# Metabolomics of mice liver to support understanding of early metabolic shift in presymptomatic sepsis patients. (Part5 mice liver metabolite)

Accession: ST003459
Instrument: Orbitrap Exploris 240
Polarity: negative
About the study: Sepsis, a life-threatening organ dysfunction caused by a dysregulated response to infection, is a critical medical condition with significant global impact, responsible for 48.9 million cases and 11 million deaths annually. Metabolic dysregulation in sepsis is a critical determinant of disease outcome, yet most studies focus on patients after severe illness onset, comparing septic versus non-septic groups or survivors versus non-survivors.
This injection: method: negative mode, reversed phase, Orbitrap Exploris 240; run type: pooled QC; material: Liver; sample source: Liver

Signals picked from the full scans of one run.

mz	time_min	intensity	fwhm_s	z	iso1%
326.209	6.65	2.0e5	3	-	-
865.018	6.65	8.7e4	2	2	93
421.209	6.65	7.0e4	3	-	-
440.202	6.65	6.0e4	3	-	-
357.214	6.65	4.2e4	3	-	-
396.154	6.65	3.9e4	4	-	-
430.181	6.66	1.4e5	3	-	-
371.230	6.66	1.3e5	3	-	-
897.452	6.66	1.1e5	3	2	106
350.185	6.66	1.0e5	3	-	-
360.214	6.66	1.0e5	3	-	-
428.202	6.66	8.9e4	3	-	-
279.084	6.66	8.1e4	3	-	-
485.223	6.66	8.1e4	4	-	-
159.066	6.66	7.7e4	4	-	-
514.325	6.66	7.3e4	3	-	-
443.251	6.66	6.6e4	3	-	-
575.266	6.67	1.4e5	3	-	-
328.225	6.67	1.1e5	3	-	-
314.209	6.67	9.7e4	5	-	-
373.188	6.67	9.2e4	3	-	-
558.388	6.67	8.9e4	3	-	-
445.230	6.67	8.5e4	3	-	-
429.235	6.67	6.1e4	5	-	-
241.119	6.67	5.0e4	5	-	-
390.204	6.67	4.3e4	3	-	-
343.096	6.68	2.4e5	3	-	-
885.487	6.68	2.3e5	3	1	49
311.159	6.68	2.1e5	3	-	-
368.036	6.68	2.1e5	3	-	-
333.068	6.68	1.6e5	3	-	-
344.183	6.68	1.3e5	4	-	-
369.044	6.68	1.2e5	2	-	-
379.146	6.68	1.1e5	3	-	-
548.270	6.68	1.0e5	3	-	-
392.183	6.68	9.3e4	5	-	-
489.027	6.68	7.4e4	2	-	-
670.312	6.68	7.3e4	2	2	88
529.299	6.68	7.0e4	3	-	-
638.280	6.68	6.7e4	3	-	-
456.081	6.68	6.7e4	3	-	-
376.070	6.68	5.8e4	3	-	-
576.239	6.70	2.4e5	3	-	-
759.405	6.70	1.8e5	3	1	38
370.033	6.70	1.5e5	3	-	-
345.096	6.70	1.2e5	3	-	-
342.088	6.70	1.1e5	3	-	-
384.099	6.70	1.1e5	3	-	-
386.099	6.70	1.0e5	3	-	-
364.188	6.70	9.5e4	4	-	-
619.307	6.70	9.4e4	3	-	-
409.091	6.70	8.5e4	3	-	-
701.892	6.70	7.8e4	2	-	-
401.071	6.70	7.6e4	3	-	-
341.935	6.70	7.3e4	5	-	-
472.174	6.71	2.1e5	3	-	-
366.180	6.71	1.5e5	3	-	-
393.199	6.71	1.3e5	3	1	43
487.109	6.71	1.0e5	3	-	-
440.035	6.71	1.0e5	3	-	-
657.845	6.71	9.7e4	3	-	-
389.187	6.71	6.5e4	3	-	-
645.827	6.71	5.6e4	3	-	-
699.863	6.71	4.8e4	3	2	70
421.176	6.71	4.2e4	3	-	-
435.239	6.72	6.5e4	3	-	-
549.270	6.72	4.1e4	3	-	-
529.212	6.73	9.6e4	3	-	-
415.220	6.73	8.0e4	3	-	-
406.235	6.73	7.9e4	5	-	-
332.165	6.73	6.2e4	9	-	-
131.071	6.73	4.3e4	5	-	-
316.167	6.74	2.8e5	3	-	-
371.230	6.74	1.3e5	3	-	-
225.008	6.74	9.3e4	7	-	-
405.251	6.74	8.5e4	3	-	-
479.299	6.74	6.3e4	3	-	-
259.130	6.75	3.0e5	3	-	-
718.363	6.75	2.9e5	3	2	86
879.447	6.75	1.6e5	3	2	84
350.172	6.75	1.1e5	3	-	-
121.029	6.75	1.1e5	5	-	-
452.238	6.75	1.0e5	3	-	-
401.241	6.75	1.0e5	3	-	-
487.161	6.75	9.1e4	3	-	-
374.222	6.75	9.1e4	3	-	-
334.177	6.75	9.1e4	3	-	-
384.250	6.75	5.8e4	3	-	-
753.883	6.75	5.7e4	3	2	108
641.314	6.75	4.5e4	5	-	-
158.082	6.75	4.3e4	7	-	-
426.167	6.75	4.0e4	2	-	-
357.128	6.76	2.9e5	3	-	-
521.299	6.76	2.9e5	3	-	-
207.012	6.76	9.7e4	3	-	-
320.162	6.76	7.5e4	3	-	-
413.240	6.76	5.6e4	3	-	-
300.136	6.76	4.5e4	5	-	-
405.025	6.76	4.1e4	3	-	-
412.050	6.77	2.9e5	3	-	-
822.485	6.77	2.3e5	3	2	85
391.149	6.77	2.3e5	3	-	-
377.081	6.77	1.5e5	3	-	-
345.143	6.77	1.3e5	3	-	-
360.193	6.77	1.2e5	5	-	-
414.046	6.77	1.1e5	3	-	-
372.214	6.77	9.2e4	3	-	-
367.052	6.77	9.2e4	3	-	-
413.131	6.77	8.0e4	2	-	-
784.440	6.77	7.3e4	3	-	-
403.028	6.77	6.1e4	3	-	-
624.374	6.77	5.6e4	3	-	-
445.068	6.77	4.7e4	2	-	-
168.989	6.77	4.1e4	4	-	-
159.066	6.78	9.2e4	5	-	-
472.242	6.78	8.3e4	3	-	-
903.470	6.78	6.4e4	3	-	-
271.929	6.78	5.7e4	44	-	-
151.040	6.78	4.9e4	3	-	-
677.425	6.78	4.1e4	5	-	-
469.190	6.79	2.4e5	3	-	-
433.213	6.79	1.6e5	3	-	-
496.209	6.79	1.6e5	3	-	-
528.316	6.79	8.4e4	3	-	-
115.076	6.79	7.0e4	3	-	-
479.218	6.79	7.0e4	3	-	-
766.413	6.79	5.2e4	3	-	-
735.416	6.79	5.0e4	3	-	-
462.257	6.81	2.1e5	3	-	-
445.267	6.81	1.9e5	3	-	-
399.261	6.81	1.6e5	3	1	19
486.294	6.81	1.2e5	3	-	-
492.196	6.81	1.2e5	3	-	-
314.172	6.81	8.9e4	3	-	-
471.186	6.81	8.9e4	3	-	-
146.961	6.81	8.1e4	140	-	-
458.244	6.81	5.2e4	3	-	-
845.453	6.82	1.9e5	3	2	118
364.201	6.82	1.5e5	3	-	-
362.175	6.82	1.4e5	3	-	-
392.219	6.82	1.3e5	3	-	-
391.220	6.82	1.0e5	2	-	-
253.919	6.82	9.1e4	44	-	-
293.114	6.82	8.7e4	3	-	-
600.287	6.82	5.7e4	3	-	-
846.958	6.82	5.7e4	3	-	-
465.185	6.82	5.4e4	3	-	-
606.388	6.83	8.8e4	3	-	-
503.252	6.83	8.2e4	3	-	-
837.458	6.83	5.5e4	3	2	95
271.065	6.83	5.2e4	3	-	-
102.934	6.83	5.0e4	9	-	-
330.204	6.84	1.4e5	3	-	-
852.461	6.84	1.2e5	3	2	119
428.202	6.84	1.1e5	3	-	-
439.235	6.84	9.3e4	3	-	-
545.227	6.84	9.3e4	3	-	-
247.119	6.84	6.7e4	3	-	-
331.036	6.84	6.5e4	3	-	-
563.194	6.84	6.5e4	3	-	-
377.041	6.84	5.7e4	2	-	-
796.372	6.84	4.4e4	4	-	-
629.802	6.85	2.0e5	3	2	61
391.149	6.85	1.9e5	5	1	23
230.140	6.85	1.3e5	3	-	-
377.081	6.85	1.2e5	5	-	-
499.239	6.85	1.2e5	3	-	-
402.021	6.85	1.1e5	3	-	-
236.979	6.85	1.0e5	4	-	-
421.223	6.85	8.7e4	3	-	-
654.236	6.85	7.5e4	3	-	-
578.356	6.85	7.3e4	3	-	-
379.081	6.85	7.2e4	4	-	-
420.083	6.85	7.2e4	4	-	-
413.131	6.85	7.2e4	5	1	30
644.208	6.85	6.4e4	3	-	-
404.018	6.85	6.4e4	3	1	42
414.186	6.85	6.2e4	3	-	-
352.854	6.85	6.1e4	13	-	-
313.133	6.85	5.9e4	3	-	-
406.084	6.85	5.8e4	3	-	-
418.084	6.85	5.2e4	3	-	-
445.069	6.85	5.0e4	3	-	-
529.803	6.85	4.7e4	8	-	-
448.242	6.85	4.3e4	3	-	-
490.066	6.85	4.1e4	3	-	-
311.943	6.86	7.1e4	3	-	-
329.953	6.86	5.9e4	3	-	-
385.246	6.86	5.7e4	3	-	-
301.914	6.86	5.1e4	3	-	-
431.251	6.86	5.1e4	3	-	-
376.073	6.86	4.3e4	4	-	-
415.257	6.86	4.2e4	4	-	-
662.290	6.86	3.9e4	4	-	-
344.219	6.87	1.6e5	3	-	-
584.292	6.87	1.5e5	3	-	-
506.276	6.87	1.0e5	3	-	-
458.212	6.87	1.0e5	3	-	-
533.294	6.87	6.9e4	3	-	-
516.305	6.87	6.8e4	3	-	-
